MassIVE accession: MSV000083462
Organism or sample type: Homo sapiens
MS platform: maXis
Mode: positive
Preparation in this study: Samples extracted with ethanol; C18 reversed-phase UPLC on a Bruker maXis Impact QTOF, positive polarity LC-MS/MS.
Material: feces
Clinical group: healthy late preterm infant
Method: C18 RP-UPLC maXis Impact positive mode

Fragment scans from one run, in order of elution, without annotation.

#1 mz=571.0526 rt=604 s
m/z, INTENSITY
571.0506, 1000
568.4933, 130
174.0721, 127
175.0695, 95
249.0603, 85
203.0920, 80
563.3765, 74
138.0914, 66
569.4976, 61
261.1341, 59
447.2914, 59
389.2467, 59
505.3294, 57
251.0586, 54
365.1449, 50
247.0465, 49
207.0156, 48
204.0897, 45
233.1117, 44
550.4841, 42
209.0296, 39
174.1121, 39

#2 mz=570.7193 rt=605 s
m/z, INTENSITY
570.7192, 1000
203.0928, 131
174.0705, 118
568.4938, 104
232.1130, 101
249.0622, 96
247.0470, 81
282.2782, 80
505.3372, 64
264.2710, 64
563.3784, 64
337.1075, 63
447.2937, 62
155.0777, 58
423.1866, 56
209.0322, 55
204.0902, 51
175.0693, 50
250.2535, 49
554.5120, 49
156.1039, 46
138.0930, 44

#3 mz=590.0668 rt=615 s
m/z, INTENSITY
590.0658, 1000
174.0720, 103
203.0929, 101
249.0602, 78
232.1138, 67
563.3766, 56
505.3349, 51
389.2483, 44
447.2956, 37
247.0471, 36
117.0905, 33
209.0318, 28
371.2365, 27
155.0799, 26
261.1332, 26
307.1025, 25
467.3048, 25
251.0564, 24
154.0574, 24
365.1449, 23
423.1850, 23
204.0898, 23

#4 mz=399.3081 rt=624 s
m/z, INTENSITY
399.3076, 1000
396.4234, 166
397.4222, 138
397.3441, 99
144.1397, 91
163.0743, 52
105.0701, 40
115.9643, 40
123.1156, 38

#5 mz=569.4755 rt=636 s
m/z, INTENSITY
569.4753, 1000
569.4048, 44

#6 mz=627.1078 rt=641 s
m/z, INTENSITY
624.0333, 1000
174.0729, 214
261.1342, 191
447.2922, 185
232.1130, 181
389.2511, 177
505.3341, 175
563.3771, 173
203.0905, 160
155.0788, 146
175.0698, 144
313.1984, 115
625.0325, 112
249.0604, 111
621.4173, 108
542.0116, 97
290.1568, 94
175.1331, 89
233.1726, 89
438.2899, 86
409.2668, 84
380.2483, 84

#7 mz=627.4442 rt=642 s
m/z, INTENSITY
624.0325, 1000
174.0717, 387
203.0918, 379
447.2918, 328
505.3335, 300
232.1131, 285
389.2509, 226
261.1346, 224
625.0328, 212
117.0906, 206
155.0791, 196
563.3735, 186
621.4194, 185
175.0700, 180
175.1334, 180
233.1135, 155
409.2678, 154
438.2876, 152
438.7964, 148
467.3095, 142
249.0606, 140
496.3266, 139

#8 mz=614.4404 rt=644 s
m/z, INTENSITY
108.0861, 1000
117.0909, 872
175.1321, 800
505.3333, 611
115.0751, 531
157.1225, 504
389.2526, 501
87.0437, 462
137.1063, 456
447.2948, 455
166.1271, 393
99.0806, 374
233.1742, 348
563.3771, 261
331.2078, 152
313.2002, 140
81.0320, 139
118.0943, 138
371.2398, 128
564.3770, 127
291.2184, 126
79.0668, 120

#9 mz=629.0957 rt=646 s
m/z, INTENSITY
629.0954, 1000
174.0711, 160
447.2921, 136
621.4194, 126
232.1132, 125
203.0931, 98
563.3771, 88
505.3380, 80
438.2873, 74
409.2657, 69
117.0914, 69
249.0631, 68
261.1350, 66
175.1340, 64
389.2470, 61
622.4241, 58
175.0683, 55
467.3059, 54
307.1041, 52
155.0787, 50
233.1111, 48
209.0299, 48

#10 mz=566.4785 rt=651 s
m/z, INTENSITY
264.2684, 1000
265.2713, 227
282.2793, 100
252.2681, 97
202.0386, 58
566.4796, 56
520.5084, 46
212.0578, 44
214.0379, 38
546.4171, 37
216.0509, 36
184.0273, 35
228.0533, 33
210.0448, 29
283.2829, 27
502.4977, 25
547.4146, 25
204.0322, 24
262.2510, 23
216.0301, 21
226.0710, 21
135.1161, 19

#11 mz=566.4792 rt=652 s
m/z, INTENSITY
264.2684, 1000
262.2522, 423
265.2717, 215
282.2784, 107
263.2549, 101
280.2604, 83
252.2694, 79
566.4829, 52
546.5247, 49
250.2533, 44
202.0365, 30
184.0282, 27
214.0429, 26
188.0228, 25
528.5082, 24
547.4319, 24
212.0629, 24
200.0247, 22
228.0477, 22
546.4132, 21
283.2803, 21
547.5223, 21

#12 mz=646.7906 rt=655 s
m/z, INTENSITY
447.2924, 1000
174.0723, 881
505.3332, 841
232.1132, 776
621.4162, 722
563.3762, 667
438.2878, 651
203.0931, 647
337.1044, 579
467.3066, 566
117.0915, 547
389.2505, 525
409.2667, 483
175.1322, 453
496.3275, 439
313.1985, 393
233.1744, 383
175.0690, 365
233.1116, 360
380.2473, 343
261.1336, 340
564.3771, 328

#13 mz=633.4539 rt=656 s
m/z, INTENSITY
117.0903, 1000
175.1320, 686
108.0855, 673
157.1226, 669
447.2934, 450
137.1072, 430
233.1758, 405
99.0805, 385
389.2470, 361
87.0442, 346
166.1275, 317
115.0750, 301
505.3351, 293
563.3751, 283
621.4186, 220
331.2086, 165
195.1487, 155
503.3203, 152
291.2155, 148
177.1178, 130
176.1385, 127
81.0302, 123

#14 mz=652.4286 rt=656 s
m/z, INTENSITY
649.1119, 1000
337.1040, 942
648.7751, 733
174.0711, 465
649.4460, 404
249.0611, 354
203.0921, 331
621.4163, 331
232.1155, 250
505.3364, 229
155.0787, 214
307.1013, 212
209.0304, 205
563.3788, 205
597.3103, 202
423.1883, 193
251.0574, 188
447.2954, 183
365.1446, 178
539.2713, 176
338.1088, 176
305.0890, 170

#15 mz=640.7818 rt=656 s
m/z, INTENSITY
447.2915, 1000
389.2510, 999
505.3328, 849
117.0911, 715
409.2682, 666
563.3772, 595
467.3104, 560
175.1332, 508
438.2889, 505
380.2443, 481
233.1753, 455
115.0754, 401
496.3269, 396
621.4183, 354
371.2365, 330
87.0444, 313
99.0801, 292
203.0913, 284
438.7881, 281
331.2122, 269
351.2218, 249
186.1241, 238

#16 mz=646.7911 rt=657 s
m/z, INTENSITY
447.2922, 1000
621.4172, 948
505.3350, 833
117.0909, 724
563.3763, 715
175.1331, 708
389.2488, 702
174.0721, 606
232.1154, 602
337.1043, 588
203.0927, 535
409.2672, 533
467.3090, 527
438.2884, 520
380.2460, 469
438.7923, 418
496.3305, 366
261.1343, 358
99.0806, 352
313.1983, 349
233.1739, 302
351.2245, 302

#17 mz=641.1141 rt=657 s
m/z, INTENSITY
447.2901, 1000
389.2511, 861
505.3339, 861
409.2650, 784
467.3102, 692
438.2870, 634
117.0911, 611
563.3764, 564
175.1329, 450
621.4225, 422
496.3301, 411
380.2453, 359
233.1753, 343
525.3497, 328
438.7885, 322
157.1042, 319
351.2237, 305
409.7660, 281
313.1963, 270
467.8111, 267
186.1223, 254
448.2967, 245

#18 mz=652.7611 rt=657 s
m/z, INTENSITY
337.1042, 1000
649.1102, 524
232.1131, 475
249.0620, 453
174.0723, 452
649.4444, 421
621.4189, 380
261.1362, 342
539.2690, 329
247.0474, 325
563.3741, 310
175.0706, 264
365.1458, 261
203.0932, 260
597.3140, 243
423.1868, 238
307.1045, 231
447.2889, 230
290.1548, 221
209.0312, 217
649.7797, 213
505.3379, 196

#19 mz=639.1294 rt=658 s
m/z, INTENSITY
447.2919, 1000
438.2891, 683
117.0906, 609
389.2519, 568
505.3322, 564
175.1331, 503
621.4128, 480
409.2706, 478
563.3751, 456
467.3061, 429
313.1969, 426
380.2462, 418
467.8094, 378
496.3246, 363
438.7896, 325
186.1253, 305
233.1754, 303
351.2274, 288
157.1222, 275
371.2425, 261
157.1043, 258
409.7698, 240

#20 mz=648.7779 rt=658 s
m/z, INTENSITY
648.7771, 1000
337.1043, 201
447.2920, 177
621.4198, 176
409.2655, 169
389.2506, 150
505.3330, 139
563.3741, 135
438.2896, 117
174.0731, 115
467.3086, 108
380.2447, 104
232.1136, 104
203.0922, 91
496.3299, 88
261.1357, 86
175.1325, 86
117.0904, 84
249.0642, 82
525.3512, 79
175.0687, 75
313.1982, 75

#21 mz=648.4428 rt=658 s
m/z, INTENSITY
648.4438, 1000
621.4158, 117
174.0722, 113
447.2915, 111
563.3735, 106
505.3347, 102
337.1020, 101
467.3084, 82
117.0910, 81
232.1140, 78
249.0629, 75
389.2489, 74
409.2686, 69
380.2457, 67
438.2854, 63
203.0923, 61
261.1335, 60
175.1328, 56
496.3264, 54
155.0790, 47
331.2114, 44
467.8106, 43

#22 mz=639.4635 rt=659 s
m/z, INTENSITY
447.2927, 1000
409.2686, 784
505.3352, 736
389.2498, 702
467.3087, 678
438.2870, 673
117.0907, 669
175.1329, 645
380.2458, 427
563.3765, 387
233.1748, 354
525.3539, 331
371.2409, 330
496.3291, 316
438.7918, 306
621.4224, 291
157.1234, 281
409.7697, 257
380.7494, 256
87.0446, 249
313.1992, 235
157.1048, 226

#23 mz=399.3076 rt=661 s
m/z, INTENSITY
399.3068, 1000
396.4214, 590
397.4207, 348
147.1169, 96
133.1014, 73
115.9642, 66
161.1302, 44
133.9741, 42
396.3510, 35
201.1636, 30

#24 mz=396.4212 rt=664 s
m/z, INTENSITY
396.4179, 1000
159.1159, 76

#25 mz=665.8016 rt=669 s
m/z, INTENSITY
447.2910, 1000
505.3337, 937
621.4182, 808
117.0902, 637
563.3745, 583
389.2505, 566
438.2912, 535
380.2480, 489
409.2709, 485
175.1325, 474
467.3098, 406
448.2943, 381
496.3274, 357
186.1238, 315
564.3755, 308
115.0751, 290
233.1734, 288
438.7923, 283
351.2244, 273
174.0718, 257
622.4163, 255
409.7693, 252

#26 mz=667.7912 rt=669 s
m/z, INTENSITY
667.7902, 1000
621.4175, 102
505.3350, 101
438.2886, 98
389.2487, 96
117.0910, 95
447.2922, 91
563.3721, 91
467.3101, 73
525.3552, 71
409.2664, 67
380.2451, 67
232.1144, 55
496.3322, 48
409.7658, 47
203.0921, 47
233.1746, 47
313.1980, 45
174.0715, 44
371.2394, 43
622.4196, 40
186.1231, 39

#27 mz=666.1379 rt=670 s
m/z, INTENSITY
389.2491, 1000
447.2914, 952
621.4198, 888
563.3763, 853
505.3334, 813
117.0913, 688
467.3097, 657
175.1331, 624
438.2886, 605
409.2675, 590
380.2445, 457
232.1140, 435
186.1248, 383
174.0717, 370
525.3506, 363
99.0807, 348
233.1738, 347
409.7708, 322
157.1028, 311
157.1222, 298
496.3243, 290
203.0909, 286

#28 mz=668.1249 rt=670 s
m/z, INTENSITY
668.1247, 1000
621.4189, 166
505.3352, 162
447.2914, 161
438.2890, 143
380.2455, 132
563.3752, 123
409.2668, 123
389.2506, 121
467.3086, 105
496.3290, 100
117.0910, 95
525.3510, 81
409.7703, 69
175.1322, 69
232.1121, 67
174.0721, 67
448.2953, 66
99.0804, 62
186.1237, 56
438.7894, 56
203.0922, 54

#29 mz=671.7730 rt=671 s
m/z, INTENSITY
668.1258, 1000
668.4595, 808
668.7933, 360
249.0617, 178
174.0723, 177
563.3740, 168
667.7896, 164
203.0923, 163
621.4225, 157
365.1445, 155
232.1146, 152
261.1353, 146
307.0992, 135
481.2333, 120
423.1901, 117
505.3287, 113
539.2747, 112
247.0477, 108
290.1539, 101
669.1304, 99
597.3183, 88
175.0687, 82

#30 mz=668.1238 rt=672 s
m/z, INTENSITY
668.1249, 1000
389.2507, 179
447.2931, 164
505.3349, 154
438.2889, 153
621.4163, 142
409.2654, 137
563.3751, 130
467.3078, 128
117.0919, 112
380.2454, 110
232.1130, 95
313.1967, 78
496.3279, 77
467.8093, 74
622.4205, 71
203.0942, 71
174.0719, 68
438.7902, 67
249.0656, 65
525.3448, 64
351.2240, 60

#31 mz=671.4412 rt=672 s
m/z, INTENSITY
668.1259, 1000
667.7903, 804
668.4606, 618
668.7926, 262
174.0716, 155
203.0923, 122
232.1148, 118
621.4183, 112
505.3351, 104
563.3725, 98
365.1455, 97
249.0602, 95
423.1859, 95
247.0465, 86
261.1333, 83
447.2936, 80
655.3508, 79
307.1065, 78
481.2315, 76
209.0309, 75
667.4583, 75
539.2725, 73

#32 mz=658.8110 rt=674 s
m/z, INTENSITY
447.2916, 1000
409.2665, 603
117.0908, 595
389.2509, 583
467.3078, 553
505.3315, 553
175.1326, 471
563.3741, 419
438.2896, 417
621.4168, 416
157.1232, 412
380.2461, 385
496.3313, 374
371.2406, 317
351.2274, 305
467.8098, 269
525.3493, 267
438.7948, 262
331.2070, 232
186.1227, 213
322.2036, 205
409.7669, 205

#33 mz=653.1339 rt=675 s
m/z, INTENSITY
337.1046, 1000
117.0910, 597
108.0866, 556
175.1336, 359
137.1067, 320
115.0763, 304
87.0447, 304
563.3753, 242
233.1730, 239
338.1064, 236
389.2532, 218
157.1221, 214
505.3365, 205
447.2969, 196
166.1286, 192
621.4142, 187
99.0804, 168
331.2131, 128
215.1461, 92
564.3887, 86
81.0320, 75
101.0964, 72

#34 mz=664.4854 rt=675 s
m/z, INTENSITY
447.2932, 1000
389.2497, 792
505.3340, 764
409.2646, 691
117.0909, 631
621.4189, 588
438.2893, 545
467.3070, 526
563.3765, 520
380.2454, 487
496.3319, 384
175.1313, 359
351.2251, 325
233.1752, 324
438.7898, 322
525.3485, 319
496.8307, 310
99.0797, 294
409.7703, 279
313.1992, 279
157.1034, 269
564.3805, 266

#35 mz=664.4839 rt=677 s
m/z, INTENSITY
447.2926, 1000
505.3361, 876
389.2495, 823
621.4199, 800
438.2881, 800
563.3746, 714
467.3105, 661
409.2682, 580
117.0917, 558
380.2466, 516
175.1347, 470
496.3250, 396
525.3505, 348
157.1228, 336
467.8114, 335
438.7915, 321
313.1975, 310
186.1226, 303
331.2091, 302
496.8309, 276
233.1738, 249
390.2547, 243

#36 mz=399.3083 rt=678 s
m/z, INTENSITY
399.3075, 1000
352.6782, 191
353.1845, 119
353.6773, 81
133.9735, 59
248.0701, 52
264.0991, 45
117.9603, 44
208.0383, 42
147.1139, 41
116.9692, 40
191.1399, 39
278.0819, 39
344.6550, 39

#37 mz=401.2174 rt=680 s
m/z, INTENSITY
399.3085, 1000
352.6802, 300
353.1797, 175
248.0704, 86
147.1165, 77
344.6609, 73
353.6917, 73
264.0992, 67
250.0639, 60
271.1112, 56
163.0739, 46

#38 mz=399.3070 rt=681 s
m/z, INTENSITY
399.3065, 1000
352.6820, 130
353.1833, 40
353.6763, 40
133.9753, 36
248.0723, 35
397.2902, 35
116.9709, 34
115.9630, 32
147.1161, 32
264.1001, 31
265.1071, 28
328.0333, 28

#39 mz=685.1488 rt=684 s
m/z, INTENSITY
563.3772, 1000
621.4150, 943
505.3328, 927
389.2489, 827
115.0763, 715
447.2901, 713
175.1338, 711
467.3095, 659
186.1255, 652
438.2902, 650
679.4520, 650
380.2479, 626
117.0915, 608
496.8338, 583
409.2610, 567
496.3223, 469
87.0465, 429
554.3712, 425
438.7923, 421
467.8138, 413
564.3808, 413
313.1967, 411

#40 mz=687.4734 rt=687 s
m/z, INTENSITY
687.4708, 1000
447.2919, 202
389.2504, 176
409.2679, 176
438.2863, 159
505.3370, 152
496.3314, 145
679.4659, 145
467.3074, 140
117.0899, 139
563.3774, 118
525.3525, 107
380.2465, 98
467.8093, 97
203.0929, 88
621.4096, 85
371.2395, 80
496.8314, 78
175.1348, 77
448.3010, 71
680.4631, 68
525.8501, 66

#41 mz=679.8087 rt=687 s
m/z, INTENSITY
365.1344, 1000
337.1042, 590
366.1371, 350
447.2926, 287
438.2864, 264
117.0901, 249
389.2500, 248
505.3322, 245
563.3740, 198
525.3466, 177
467.3105, 161
409.2658, 145
380.2459, 138
115.0739, 124
175.1328, 119
621.4158, 118
438.7914, 114
233.1728, 112
496.8315, 109
409.7707, 104
108.0845, 99
351.2246, 96

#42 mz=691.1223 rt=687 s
m/z, INTENSITY
687.4707, 1000
687.8049, 750
688.1451, 474
203.0940, 167
174.0700, 138
261.1327, 120
687.1422, 115
679.4561, 114
249.0647, 113
688.4739, 106
621.4183, 106
365.1420, 93
563.3768, 88
423.1847, 86
481.2276, 81
597.3141, 78
204.0912, 77
539.2746, 76
307.1050, 76
655.3481, 72
505.3359, 70
175.0688, 69

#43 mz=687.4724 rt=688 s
m/z, INTENSITY
687.4720, 1000
447.2950, 167
505.3363, 148
117.0917, 147
438.2897, 144
621.4161, 144
563.3779, 131
679.4587, 130
409.2675, 127
467.3098, 110
389.2493, 107
496.3315, 98
175.1335, 75
525.3549, 72
186.1245, 70
380.2430, 69
438.7891, 67
157.1050, 61
380.7480, 60
99.0793, 57
467.8087, 55
554.3738, 54

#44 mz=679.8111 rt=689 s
m/z, INTENSITY
365.1358, 1000
337.1029, 401
117.0917, 317
447.2910, 277
175.1323, 226
409.2667, 222
467.3073, 206
366.1427, 201
389.2506, 197
505.3358, 196
563.3765, 185
496.3298, 178
115.0754, 161
338.1062, 157
525.3503, 154
621.4177, 150
438.2889, 145
186.1220, 128
313.1980, 119
380.2476, 115
467.8123, 112
331.2147, 107

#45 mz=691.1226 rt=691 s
m/z, INTENSITY
687.4714, 1000
687.8070, 998
688.1427, 478
249.0640, 176
687.1346, 141
232.1137, 121
679.4570, 119
423.1885, 114
307.1014, 107
621.4130, 101
539.2628, 99
174.0728, 98
203.0930, 94
563.3765, 93
175.0697, 85
209.0316, 83
688.4784, 80
365.1456, 78
481.2269, 72
597.3101, 72
261.1362, 70
204.0916, 69

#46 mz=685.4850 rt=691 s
m/z, INTENSITY
447.2906, 1000
505.3345, 842
679.4599, 796
117.0909, 766
389.2497, 710
563.3773, 658
409.2680, 642
621.4167, 635
467.3088, 611
438.2863, 562
380.2440, 523
175.1327, 471
496.3291, 433
233.1740, 382
467.8109, 354
496.8361, 354
680.4608, 348
448.2949, 344
438.7905, 336
186.1235, 317
525.3527, 303
331.2084, 301

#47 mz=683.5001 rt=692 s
m/z, INTENSITY
409.2671, 1000
438.2883, 979
447.2921, 957
505.3340, 897
679.4602, 863
621.4191, 843
467.3079, 821
389.2490, 795
117.0919, 732
496.3300, 671
380.2463, 640
563.3749, 634
525.3506, 554
467.8112, 548
175.1327, 527
186.1243, 477
438.7886, 467
496.8340, 445
409.7686, 429
351.2234, 414
331.2117, 362
233.1759, 361

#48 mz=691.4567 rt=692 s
m/z, INTENSITY
687.8075, 1000
688.1427, 734
679.4611, 341
307.1039, 301
203.0928, 294
174.0726, 239
688.4778, 227
232.1118, 223
365.1480, 221
687.4688, 214
261.1346, 192
621.4218, 183
249.0623, 172
423.1857, 169
563.3720, 165
209.0331, 153
481.2311, 152
597.3135, 152
505.3349, 144
204.0903, 125
155.0797, 120
233.1137, 120

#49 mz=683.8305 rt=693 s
m/z, INTENSITY
505.3344, 1000
447.2938, 872
467.3092, 859
409.2675, 824
438.2880, 806
389.2499, 794
117.0910, 740
621.4186, 715
679.4581, 670
563.3759, 646
380.2466, 565
175.1337, 563
496.3287, 479
313.2000, 471
351.2233, 469
525.3494, 450
371.2405, 447
409.7675, 430
438.7923, 413
115.0754, 358
233.1753, 358
554.3728, 344

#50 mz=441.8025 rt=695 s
m/z, INTENSITY
315.0970, 1000
179.0689, 771
389.1722, 758
97.0294, 647
333.1021, 529
259.0323, 340
117.9593, 328
105.0320, 324

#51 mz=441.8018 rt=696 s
m/z, INTENSITY
179.0646, 1000
315.0969, 946
389.1698, 762
259.0331, 653
371.1616, 517

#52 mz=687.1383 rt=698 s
m/z, INTENSITY
687.1373, 1000
447.2903, 103
467.3087, 96
438.2877, 68
563.3760, 68
679.4622, 67
621.4219, 62
409.2676, 61
505.3325, 58
389.2501, 54
380.2477, 54
496.3280, 53
157.1035, 52
117.0902, 42
680.4664, 40
186.1229, 39
496.8309, 38
175.1331, 38
232.1145, 36
313.1970, 34
467.8123, 34
174.0720, 33

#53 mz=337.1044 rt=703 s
m/z, INTENSITY
337.1035, 1000
335.1889, 114

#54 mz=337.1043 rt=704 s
m/z, INTENSITY
337.1042, 1000
335.1796, 137
115.9631, 54

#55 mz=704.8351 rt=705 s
m/z, INTENSITY
365.1377, 1000
467.3116, 419
447.2948, 401
409.2692, 393
621.4164, 334
438.2865, 310
505.3370, 298
389.2526, 291
117.0911, 238
679.4653, 220
467.8085, 216
525.3522, 215
438.7903, 213
186.1241, 193
313.2004, 192
366.1408, 190
371.2437, 185
563.3707, 180
380.2484, 176
496.3260, 176
554.3757, 171
564.3801, 171

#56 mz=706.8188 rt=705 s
m/z, INTENSITY
706.8212, 1000
365.1349, 343
438.2885, 151
447.2914, 143
496.3291, 133
409.2687, 130
467.3081, 126
679.4625, 125
366.1396, 111
505.3316, 88
563.3749, 84
380.2498, 78
621.4179, 77
175.1332, 69
389.2515, 67
313.2005, 60
467.8094, 58
409.7653, 53
371.2448, 52
438.7859, 51
186.1220, 50
380.7455, 49

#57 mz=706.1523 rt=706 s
m/z, INTENSITY
706.1510, 1000
365.1366, 218
447.2913, 113
679.4585, 92
621.4180, 87
505.3372, 87
467.3092, 85
496.3311, 82
438.2877, 79
389.2484, 68
409.2678, 62
175.1335, 59
525.3492, 59
117.0909, 58
563.3757, 55
380.2490, 48
409.7679, 45
467.8125, 44
438.7908, 42
99.0801, 38
351.2238, 38
186.1251, 37

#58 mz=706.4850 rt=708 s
m/z, INTENSITY
706.4868, 1000
365.1363, 143
409.2670, 86
438.2882, 84
679.4603, 75
447.2926, 75
621.4183, 73
467.3081, 62
505.3320, 61
117.0917, 58
496.3278, 57
389.2495, 53
563.3768, 51
525.3499, 50
496.8299, 48
438.7889, 45
175.1326, 43
380.2449, 41
313.1981, 36
583.3956, 32
467.8130, 32
680.4589, 30

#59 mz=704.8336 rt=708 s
m/z, INTENSITY
365.1340, 1000
621.4202, 639
447.2936, 620
438.2877, 586
467.3081, 560
380.2451, 556
389.2505, 556
679.4612, 506
496.3320, 477
409.2691, 471
505.3314, 454
563.3747, 371
554.3715, 366
525.3538, 363
175.1333, 353
438.7888, 323
371.2394, 304
117.0900, 281
99.0815, 280
409.7638, 256
313.1985, 253
186.1252, 253

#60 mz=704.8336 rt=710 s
m/z, INTENSITY
447.2917, 1000
365.1359, 934
409.2675, 775
438.2880, 692
467.3092, 688
679.4583, 591
621.4202, 585
563.3778, 578
505.3354, 578
496.3270, 565
117.0906, 556
389.2502, 547
380.2463, 536
175.1339, 509
438.7906, 381
525.3557, 365
409.7690, 337
233.1738, 326
467.8116, 325
554.3715, 324
680.4603, 320
496.8301, 267
